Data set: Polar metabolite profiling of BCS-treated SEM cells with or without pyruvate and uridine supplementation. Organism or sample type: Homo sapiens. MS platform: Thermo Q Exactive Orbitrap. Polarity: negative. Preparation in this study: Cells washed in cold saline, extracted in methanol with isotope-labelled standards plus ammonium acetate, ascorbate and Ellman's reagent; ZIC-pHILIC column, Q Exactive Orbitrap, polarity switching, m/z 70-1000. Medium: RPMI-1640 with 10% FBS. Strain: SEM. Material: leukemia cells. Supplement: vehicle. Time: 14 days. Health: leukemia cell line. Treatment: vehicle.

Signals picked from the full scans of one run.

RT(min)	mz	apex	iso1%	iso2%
12.40	139.994	4.1e5	-	-
12.40	96.970	4.0e5	-	-
12.40	154.993	2.9e5	-	-
12.40	96.004	2.0e5	-	-
12.40	639.940	1.7e5	-	-
12.40	333.046	1.7e5	-	-
12.40	317.946	1.4e5	-	-
12.40	275.964	1.1e5	6	-
12.40	408.046	1.1e5	-	-
12.40	299.044	8.6e4	-	-
12.40	459.905	6.7e4	-	-
12.40	538.854	6.0e4	-	-
12.42	481.977	1.2e6	-	-
12.42	154.996	4.9e5	-	-
12.42	247.009	3.3e5	-	-
12.42	156.996	2.9e5	-	-
12.42	381.048	2.9e5	-	-
12.42	419.966	1.9e5	-	-
12.42	503.946	1.8e5	-	-
12.42	145.051	1.5e5	-	-
12.42	366.970	1.3e5	-	-
12.42	154.050	1.2e5	-	-
12.42	380.052	1.1e5	-	-
12.42	359.025	8.8e4	-	-
12.42	420.959	8.0e4	15	-
12.42	429.033	6.0e4	-	-
12.45	135.030	8.2e5	-	-
12.45	251.469	2.5e5	-	-
12.45	98.490	2.2e5	-	-
12.45	251.971	1.4e5	-	-
12.45	337.041	8.6e4	-	-
12.45	453.087	6.3e4	-	-
12.47	139.023	1.9e5	-	-
12.47	83.014	1.7e5	-	-
12.47	482.979	1.3e5	-	-
12.47	153.947	1.3e5	-	-
12.47	236.997	1.3e5	-	-
12.47	142.998	1.3e5	-	-
12.47	257.981	1.2e5	-	-
12.47	440.945	1.1e5	-	-
